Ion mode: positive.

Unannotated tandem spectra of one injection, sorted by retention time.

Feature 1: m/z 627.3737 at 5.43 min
strong (>30%): 624.0339 227.1262 625.3253
medium (5-30%): 624.3455 439.2742 625.0327 609.3743 415.2316 137.1274 245.1312 133.0847 609.3320 409.2662 416.2480 469.3399 623.3425 220.1245 315.1867 439.2391 89.0624 365.2392 592.4789 613.3464 179.1550 194.1179 480.0045 592.3568 608.3362

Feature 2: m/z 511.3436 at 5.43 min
strong (>30%): 511.3388
medium (5-30%): 99.0413 509.3206 279.2086
weak (<5%): 509.3910 490.3600 494.3276 321.2037 495.3063 387.2046 421.6709 508.3773 115.0821 230.2103 498.3006 86.1046 218.1664 183.1386 313.6998 319.1729 233.0779 375.2095 151.1060 155.1084 162.0622 261.1319 320.1783 361.7209

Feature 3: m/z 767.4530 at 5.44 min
strong (>30%): 767.4569
medium (5-30%): 765.4366 579.3516 353.2273 765.3733 764.5529 764.3873 580.3574 749.4145 171.1028 750.4460 764.4378
weak (<5%): 764.1203 211.0972 511.3372 143.1041 666.3826 227.1246 261.1414 253.1992 301.2070 319.2251 379.2453 455.2797 217.1078 409.2215 331.1927 384.1650

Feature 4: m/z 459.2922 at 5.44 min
strong (>30%): 459.2942
medium (5-30%): 457.2840 133.0942 196.0854 345.2099 441.3202 313.2161 317.2360 235.1280 157.1013 148.0473 457.2141 95.0462 241.1364 159.1177 167.1422 212.0683 329.2076 418.7188 246.1637 323.1508
weak (<5%): 97.0633 289.0930 443.3047 139.0200 189.0899 265.0952 425.3691

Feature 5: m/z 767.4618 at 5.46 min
strong (>30%): 767.4617
medium (5-30%): 765.4441 579.3458 227.1299 764.4870 763.4211 184.0706 409.2258
weak (<5%): 126.0988 580.3554 764.4176 232.1112 749.4276 381.8914 211.1814 267.1239 423.2037 247.0871 321.2083 723.9347 690.8917 554.7777 157.1235 252.1285 443.7227 485.3007 245.1404 577.2905

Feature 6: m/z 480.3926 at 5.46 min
strong (>30%): 480.3905 350.3156
medium (5-30%): 351.3161 478.4016 281.2997 200.1019 351.3468 478.2686 179.1022 210.1102 199.1630 368.3297 369.1398 295.1667 405.1482 201.1083 350.2727 353.3185
weak (<5%): 184.0761 299.1668 407.1935 155.1552 388.1530 420.6830 242.2735 329.3517 199.1183 200.1258

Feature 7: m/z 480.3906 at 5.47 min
strong (>30%): 480.3920 350.3173 351.3182 199.1695
medium (5-30%): 478.4126 200.1031 405.1575 281.2954 324.3305 368.3421 200.1702 406.1591 111.0580 201.1009 221.1500 243.1467 456.0741 197.1933 428.1863 130.1253 199.1182 179.1553 465.3109
weak (<5%): 350.2363 354.1481 446.3041 478.2512 113.0654

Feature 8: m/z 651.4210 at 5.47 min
strong (>30%): 651.4182
medium (5-30%): 491.3117 649.3528 649.3888 175.1131 465.2958 649.4460 648.3762 195.1053 181.0557 109.0936 561.2635 193.1279 339.1994 478.8977 648.3135 275.2013 425.2551 429.2547 133.0815 217.1401 105.0723 211.1434 419.2346 467.3220 167.0835 190.1183 545.3587

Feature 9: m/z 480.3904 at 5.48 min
strong (>30%): 480.3914 350.3155
medium (5-30%): 200.1014 351.3224 478.4158 405.1605 199.1716 477.2970 352.3342
weak (<5%): 131.0796 387.1445 240.2701 461.3290 433.2003 478.3609 478.2935 239.1436 281.2896 169.0785 183.1155 310.1718 428.1821 438.3927 199.1246 210.0864 279.2784 445.2976 179.0448

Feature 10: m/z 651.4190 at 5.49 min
strong (>30%): 651.4179 649.3715
medium (5-30%): 127.1080 477.3009 649.4485 121.1002 317.1728 223.0928 338.1718 197.1292 648.4378 390.2481 279.1747 179.1064 453.2760 227.1320 338.7141 371.2221 83.0870 491.3124 291.1585 477.9842 633.4175 209.1262 489.2576 248.0902 337.1757 388.1569

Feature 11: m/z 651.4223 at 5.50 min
strong (>30%): 651.4216 649.3693
medium (5-30%): 648.4059 648.3464 167.1059 491.3100 649.4401 163.0710 492.3112 467.2496 649.8881 263.1890 141.0927 333.2077 586.3347 219.1302 433.2162 505.2598 411.2010 271.1898 87.0413 337.1777 240.2675 113.0629 397.2310 421.2554 453.3001 533.1218

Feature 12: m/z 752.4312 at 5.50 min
strong (>30%): 752.4294 749.4195 750.4333 750.4766 749.5375 125.0996 437.1906
medium (5-30%): 367.1799 151.0662 645.3893 225.1270 748.4586 210.1234 283.0800 350.1089 123.0832 547.3176 227.0881 423.2162 586.3591 195.0988 425.2515 577.8329 333.2060 345.1730 548.3715 103.0344 212.1360

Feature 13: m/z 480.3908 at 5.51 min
strong (>30%): 480.3913 350.3153
medium (5-30%): 478.4051 351.3132 282.2786 478.3728 171.1060
weak (<5%): 405.1525 200.1065 478.3164 125.0952 153.0954 477.2997 353.3254 281.2984 437.3846 189.1240 240.2859 362.9756 97.0973 133.0840 352.3282 401.8101 184.0736 191.0763 251.2202 323.1783 159.1152

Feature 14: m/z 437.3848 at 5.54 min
strong (>30%): 437.3852
medium (5-30%): 157.0964 435.3170 435.3658
weak (<5%): 435.2672 200.1425 309.1986 169.0179 281.1491 182.1268 357.7017 362.6984 139.0831 111.0388 227.1351 410.4934 225.1634 417.3091 227.0582 325.3268 151.1131 181.1328 127.0763 135.1165 141.0560 239.1119 274.1545 311.1943

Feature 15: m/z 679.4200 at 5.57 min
strong (>30%): 679.4167
medium (5-30%): 677.3536 491.3098 677.4001
weak (<5%): 184.0711 655.3923 676.3973 89.0592 349.1836 676.3726 311.1871 101.0590 387.2578 492.3216 125.0950 250.1603 641.4407 661.4308 133.0948 663.3358 669.4042 179.0786 363.1874 637.3814 138.1118 433.2607 225.1615 445.2671

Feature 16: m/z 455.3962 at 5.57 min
strong (>30%): 455.3943 282.2763
medium (5-30%): 157.0960 453.3212 283.2793 437.3882 453.3709 326.3076 174.1125 453.2483 171.0750 107.0891 138.1337 200.1391 201.1620 439.3660 93.0689 435.3304 239.1767 286.1339 292.1416 299.1323 396.2184
weak (<5%): 448.2361 172.1089 395.3123 439.2892 191.1033

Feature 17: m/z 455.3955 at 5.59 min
strong (>30%): 455.3923 282.2768 283.2782
medium (5-30%): 157.0960 174.1223 157.0789 453.4196 439.3647 452.3302 113.0705 243.1706 335.0873 452.3699 95.0845 231.1435 386.1609 131.0750 189.0428 195.1180 292.1984 379.1337 119.0805 263.9834 346.1737 431.2082 453.3142 161.1205 310.6772

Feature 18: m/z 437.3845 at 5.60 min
strong (>30%): 437.3852
medium (5-30%): 157.0955 325.3220
weak (<5%): 435.3116 435.2720 155.0822 435.3674 158.1016 279.2361 265.1029 341.2571 252.1475 113.0702 261.1830 365.1535 157.1579 181.1216 326.3162 435.4193 375.2092 131.0878 139.0894 275.0859 191.1057 192.0862 200.1357 328.2350 373.2722

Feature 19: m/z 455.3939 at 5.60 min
strong (>30%): 455.3933 282.2805 157.0972
medium (5-30%): 283.2831 113.0686 174.1246 139.0776 453.3358 438.3603 227.1821 218.1403 326.2986 147.1147 353.2805 403.1362 144.0617 430.1931 420.3633 437.3488 121.0544 137.0927 201.1452 215.1562 406.2081 437.2650 95.0824 334.1585 153.1253

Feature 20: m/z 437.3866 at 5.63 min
strong (>30%): 437.3852
medium (5-30%): 157.0963 435.3238
weak (<5%): 435.3719 435.2780 325.3199 326.3312 158.0968 139.0833 200.1404 434.3806 333.6638 393.0491 129.0805 400.2216 420.3199 434.4189 126.0484 389.2579 149.0971 117.0905 159.1062 163.1447 207.1400 281.1393 293.2098 138.0273 171.1148

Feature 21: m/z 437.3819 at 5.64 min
strong (>30%): 437.3855
medium (5-30%): 157.0976 435.3243
weak (<5%): 325.3222 435.3636 435.2792 113.0693 158.1048 111.0798 281.2875 97.0647 127.0624 402.8887 200.1348 350.3218 277.1250 361.0323 391.2010 151.1042 355.2822 389.2096 182.1245 279.2478 423.3277 247.1508 386.2055 383.2945 147.0938

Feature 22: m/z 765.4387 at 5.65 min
strong (>30%): 765.4353
medium (5-30%): 763.4227 577.3300 371.1653 228.1323 763.4933 437.2148 227.1277 177.1109 351.2186 184.0779 171.1016 762.4348 227.2001 265.0993 762.3357 438.2073 667.2219 195.0966 277.0846 538.2140 598.7878 654.3376 267.1969 592.3237 595.3008 749.4304 157.1021

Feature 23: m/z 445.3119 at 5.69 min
strong (>30%): 445.3134
medium (5-30%): 401.1685 419.1734 437.1873 277.0098 442.1945
weak (<5%): 383.1565 424.1804 259.9983 443.2827 97.0932 331.1895 326.2992 181.1054 443.3437 97.0669 443.1940 258.9946 175.1127 263.1800 261.2111 282.2794 425.3062 278.0146 295.2295 239.0818 289.2183 299.1596

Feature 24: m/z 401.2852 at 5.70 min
strong (>30%): 401.2857 282.2776
medium (5-30%): 283.2820
weak (<5%): 399.2415 364.2284 382.2750 186.0897 399.3053

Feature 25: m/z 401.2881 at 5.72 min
strong (>30%): 401.2863 282.2790
medium (5-30%): 283.2816
weak (<5%): 399.3079 284.2834 399.2477

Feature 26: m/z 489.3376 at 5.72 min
strong (>30%): 489.3378 419.1779
medium (5-30%): 401.1628 442.1926 424.1830 365.1435 383.1524 282.2757 487.3036 240.9809 233.0727 437.1938 471.3516
weak (<5%): 245.1359 402.1718 487.2571 111.1114 147.1139 420.1927 487.7592 311.2775 435.6867 487.3575 263.1571 393.2235 139.1454 453.3299 124.1089

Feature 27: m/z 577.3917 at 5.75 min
strong (>30%): 577.3887
medium (5-30%): 575.3267 133.0852 413.2397 227.1318 149.1258 123.0813 177.1114 307.1885
weak (<5%): 315.2111 414.7482 558.8554 293.1919 353.1888 365.0894 377.2415 401.2526 111.0744 235.1358 398.3455 282.2694 111.1284 86.0943 172.1317 351.2226 444.2228 521.4048 246.0538

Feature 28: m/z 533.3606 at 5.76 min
strong (>30%): 531.3580 371.2417 530.3564 227.1273 133.1004 200.1526 513.3103 81.0690 144.0687 83.0842 155.1038 129.0668 254.1456 308.1968 417.2206 448.2704 301.1620 302.8553 344.2144 125.0927 324.2183 475.2442
medium (5-30%): 349.1614 175.1011 177.1562 363.2324 411.3442 139.0751

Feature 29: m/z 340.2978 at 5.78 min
strong (>30%): 282.2764
medium (5-30%): 340.2939 338.2690 326.3026 113.0719 130.0994
weak (<5%): 169.1232 179.1075 297.2336 81.0686 321.1814 329.1891 84.0779

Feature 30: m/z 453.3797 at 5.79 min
strong (>30%): 453.3791 113.0696 282.2777
medium (5-30%): 157.0977 451.3199 233.1509 279.2358 177.1631 450.7579 430.1867 109.0984 401.1694 451.3900 129.0521 165.0679 359.2578 367.3318 165.0868 451.2680 326.6887 119.0887 173.0965 420.0463 133.0838 219.1349 231.2051 385.1916 395.3123

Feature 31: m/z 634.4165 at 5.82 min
strong (>30%): 454.3510 455.3547
medium (5-30%): 154.0835 616.3966 142.0833 631.4252 613.3556 436.3482 472.3578 172.0961 124.0769 617.4028 489.2817 227.1227 473.3754 618.4396 631.3214 632.3768 89.0647 631.3658 359.2515 444.2592
weak (<5%): 614.3755 82.0609 437.2292 125.1017 323.2277 171.1045

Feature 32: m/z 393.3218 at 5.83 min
strong (>30%): 393.3218
medium (5-30%): 349.2995 377.3232 282.2986 113.0664
weak (<5%): 195.7794 195.1254 263.0787 323.1821 227.0577 326.1585 302.0950 305.2447 145.1017 156.1093 362.1895 187.1452 373.2432 391.2593 217.1905 357.1243 391.3372 105.0674 145.0796 152.0662 258.9896 296.1411 363.1593

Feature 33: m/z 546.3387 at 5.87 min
strong (>30%): 546.3382 307.2620
medium (5-30%): 89.0580 133.0839 543.3250 308.2662 177.1111 544.3306 309.2769 543.8259 357.2340 363.2480 357.2039 451.2155 144.0742 228.1343 527.3449 83.0826 269.1471 227.1263 125.0971 543.8646 210.1332 263.2429 282.2790 419.2161 538.3399 139.0372

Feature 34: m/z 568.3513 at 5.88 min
strong (>30%): 568.3507
medium (5-30%): 307.2632 565.3019 566.2936 566.3727 225.0975 133.0845 523.3956 566.4173 566.4569 184.0718 89.0574 565.8475 243.1521 177.1036 293.2099 548.8492 307.2327 327.1758 147.0806 282.2779 235.0002 174.0774 83.0853 177.1241 217.1619 524.4223 188.1027

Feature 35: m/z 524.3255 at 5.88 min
strong (>30%): 524.3253 307.2645
medium (5-30%): 521.3359 521.2984 89.0607 308.2642 263.2372 177.1090 522.3478 245.2205 104.1089 309.2726 175.1121 521.8189 109.1017 133.0833 371.2460 246.2354 188.1017 509.3205
weak (<5%): 353.2440 384.2293 327.2796 522.2435 156.0783 185.0758 482.2786 232.1382

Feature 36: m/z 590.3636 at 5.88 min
strong (>30%): 590.3657
medium (5-30%): 588.3865 305.2492 151.1107 307.2601 588.3398 177.1262 210.1194 95.0832 133.0831 89.0616 570.8741 439.2473 268.1798 558.4159 587.3280 579.8627 587.3940 112.1152 173.1346 400.6588 577.8065 198.1859 224.1537 99.1143 227.1656 321.2398 342.2156

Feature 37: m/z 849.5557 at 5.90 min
strong (>30%): 849.5547
medium (5-30%): 325.3214
weak (<5%): 735.4474 184.0747 736.4584 845.6109 847.5287 681.3104 846.5632 147.1158 847.4303 847.4724 307.2242 551.3026 752.5236 157.0995 310.2869 751.5372 133.0806 509.3864 314.2152 503.3209 434.1963 830.5746 225.1492 253.1588 161.1362 392.2901

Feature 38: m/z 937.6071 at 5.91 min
strong (>30%): 937.6069
weak (<5%): 933.6483 325.3181 308.2623 184.0714 639.3707 935.6833 935.4801 933.5938 307.2576 595.3459 935.5313 934.6544 933.5327 163.1504 178.1140 455.7599 934.5204 531.8642 916.9185 257.1278 567.2352 764.3239 823.5174 133.0640 156.1066 537.2899 595.2983

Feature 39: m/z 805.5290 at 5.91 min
strong (>30%): 805.5283
weak (<5%): 691.4252 325.3195 308.2634 433.1983 801.5331 802.5746 509.3149 803.4620 801.4955 801.5766 507.2753 184.0713 113.1390 183.1005 282.1077 133.0834 535.3054 393.3300 785.4459 802.4310 802.4960 797.8120 136.1199 397.1706 723.4500 801.3934 97.0969

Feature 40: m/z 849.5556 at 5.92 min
strong (>30%): 849.5540
medium (5-30%): 325.3196
weak (<5%): 184.0712 846.6117 845.6028 308.2656 847.4737 846.4783 845.5291 810.5360 847.5406 846.5482 735.4516 245.1393 551.3051 847.5778 393.3246 623.3212 123.1121 846.4221 433.1944 847.3976 117.0898 151.1098 326.3233 329.1938 177.1093 311.1259

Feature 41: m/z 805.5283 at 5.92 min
strong (>30%): 805.5267
weak (<5%): 801.5717 691.4170 325.3240 326.3277 802.5137 803.5350 133.0840 308.2640 151.1102 802.5753 307.2596 445.2560 633.3209 134.0917 397.1721 477.2848 757.3667 173.1345 209.0885 801.4666 415.1913 124.0795 216.1593 755.3949 229.1274 477.7919 711.4337

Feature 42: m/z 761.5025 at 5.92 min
strong (>30%): 761.5018
weak (<5%): 325.3221 647.3922 463.2461 757.4788 415.1703 758.5417 578.3553 759.3961 123.1159 226.1742 99.0434 307.2622 227.1285 183.0869 285.2427 251.1152 432.3392 592.8337 747.4280 291.1941 253.1848 383.2382 480.2751 745.1326 211.1463 435.1934 99.0801

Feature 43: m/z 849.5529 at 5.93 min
strong (>30%): 849.5551
medium (5-30%): 325.3200
weak (<5%): 847.5016 846.6024 735.4404 845.5996 326.3207 845.4990 846.5349 307.2607 351.3000 467.2830 847.6083 385.1722 751.5054 666.4263 686.3105 519.3621 89.0656 166.0914 537.4611 154.0882 337.2080 463.2540 508.8098 667.3960 159.1118 365.2694

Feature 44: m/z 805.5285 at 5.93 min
strong (>30%): 805.5278
medium (5-30%): 325.3187
weak (<5%): 801.5751 803.5026 801.4717 707.5150 802.5953 507.2751 803.9929 757.3914 803.4468 775.3963 184.0722 451.1942 391.2167 622.8905 393.3218 507.3261 691.4021 433.2021 434.1795 787.8892 369.2157 267.1769 345.2085 802.2972 331.2170 803.5633

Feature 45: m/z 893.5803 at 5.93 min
strong (>30%): 893.5815
medium (5-30%): 325.3188
weak (<5%): 889.6287 891.4733 890.6340 369.2084 551.3929 308.2652 184.0729 795.5312 155.1047 307.2658 890.5688 850.0243 326.3254 658.8932 281.1404 385.1764 779.4189 873.4982 890.4615 891.6243 763.3652 552.7883 353.1566 553.6859 680.3012 219.1365

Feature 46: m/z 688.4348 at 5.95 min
strong (>30%): 688.4328 685.9526
medium (5-30%): 686.4457 89.0612 325.3217 177.1129 221.1381 685.4125 133.0871 125.0945 265.1630 413.2076 483.2694 243.1533 685.4926 127.1472 313.2772 345.2943 375.2352 142.0910 317.2209 467.3117 285.1234 395.1399 543.2910 678.4392 684.8770 254.1368

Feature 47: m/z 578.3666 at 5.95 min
strong (>30%): 578.3641 133.0847
medium (5-30%): 576.3923 177.1130 221.1393 575.3463 265.1628 199.1243 102.0666 89.0586 227.2023 146.0987 117.0916 316.2204
weak (<5%): 576.3289 100.1195 259.0013 205.1423 568.8692 309.1855 307.2608 348.9043 575.8581 362.7255 425.9103 545.3552 229.1390 267.1702

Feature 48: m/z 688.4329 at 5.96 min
strong (>30%): 688.4304
medium (5-30%): 685.9569 686.4487 133.0828 177.1128 89.0603 221.1360 685.4502 87.0422 128.0620 678.4279
weak (<5%): 199.1272 399.2524 669.4016 210.1114 301.1440 685.3705 90.0596 227.1267 325.3101 265.1689 97.0692 227.1963 667.3723 685.4279 155.0948 442.2734 520.3181

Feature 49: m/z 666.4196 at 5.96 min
strong (>30%): 666.4163 663.9431
medium (5-30%): 664.4252 663.4108 307.2649 199.1241 133.0864 221.1351 655.9199 243.1489 655.4322
weak (<5%): 155.0984 177.1105 223.1514 166.0870 89.0580 178.1187 300.1843 265.1676 441.2641 331.2155 215.1405 144.0768 527.3052 598.6742 277.1904 576.6677 331.1668

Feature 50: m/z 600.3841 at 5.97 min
strong (>30%): 600.3777
medium (5-30%): 598.3990 597.8941 89.0592 133.0845 177.1122 221.1382 227.1278 254.1310
weak (<5%): 597.3676 589.3867 598.8649 514.2984 583.3474 371.2393 598.3540 598.6964 144.0787 425.3015 320.1816 516.3215 199.1232 581.9500 598.4452 250.1944 280.7247 317.2135 333.1975

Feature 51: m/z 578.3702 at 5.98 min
strong (>30%): 578.3640
medium (5-30%): 133.0862 575.8859 89.0587 576.3734 199.1228 575.3592 177.1143 567.3687 99.1126 221.1357 567.8723 272.1977
weak (<5%): 483.7812 144.0749 568.3840 210.1142 265.1546 483.2752 254.1395 243.1508 184.0726 134.0846 494.2972 559.3490 155.0965 327.1763 305.2365
